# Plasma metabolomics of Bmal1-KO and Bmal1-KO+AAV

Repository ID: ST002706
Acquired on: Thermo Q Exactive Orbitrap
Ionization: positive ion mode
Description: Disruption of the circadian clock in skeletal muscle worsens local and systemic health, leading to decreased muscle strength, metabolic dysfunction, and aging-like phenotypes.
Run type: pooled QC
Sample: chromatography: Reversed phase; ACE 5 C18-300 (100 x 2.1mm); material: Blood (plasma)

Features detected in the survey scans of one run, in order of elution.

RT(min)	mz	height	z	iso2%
12.54	81.521	3.0e5	-	-
12.55	200.237	5.4e4	-	-
12.56	213.221	6.3e4	-	-
12.56	231.231	1.5e5	1	-
12.57	149.023	3.5e5	1	-
12.57	141.071	6.7e4	-	-
12.57	245.078	2.3e5	1	-
12.57	257.147	3.6e4	-	-
12.57	103.075	3.4e4	-	-
12.59	180.080	4.1e4	-	-
12.61	273.205	1.9e5	1	-
12.61	211.205	9.8e4	-	-
12.61	191.143	3.5e4	-	-
12.61	251.199	4.1e4	-	-
12.62	195.137	1.1e5	1	-
12.62	81.521	3.0e5	-	-
12.63	114.558	7.4e4	-	-
12.63	310.234	1.0e5	1	-
12.63	255.195	9.3e4	-	-
12.64	288.252	1.5e5	1	-
12.64	258.278	6.0e4	-	-
12.66	526.292	7.8e4	1	-
12.66	275.258	3.9e4	-	-
12.66	297.240	3.6e4	-	-
12.67	256.226	3.2e4	-	-
12.67	371.327	3.5e4	-	-
12.68	265.177	4.6e4	-	-
12.69	243.195	2.0e5	1	-
12.69	230.211	4.5e4	-	-
12.71	502.292	5.4e4	1	-
12.72	544.339	3.7e4	1	-
12.72	81.521	3.2e5	-	-
12.72	209.153	2.4e5	1	-
12.72	193.122	1.3e5	1	-
12.72	258.278	6.2e4	-	-
12.73	217.179	4.7e4	-	-
12.73	111.117	3.1e5	1	-
12.75	257.114	1.5e5	-	-
12.76	241.143	3.1e4	-	-
12.76	311.269	3.6e4	-	-
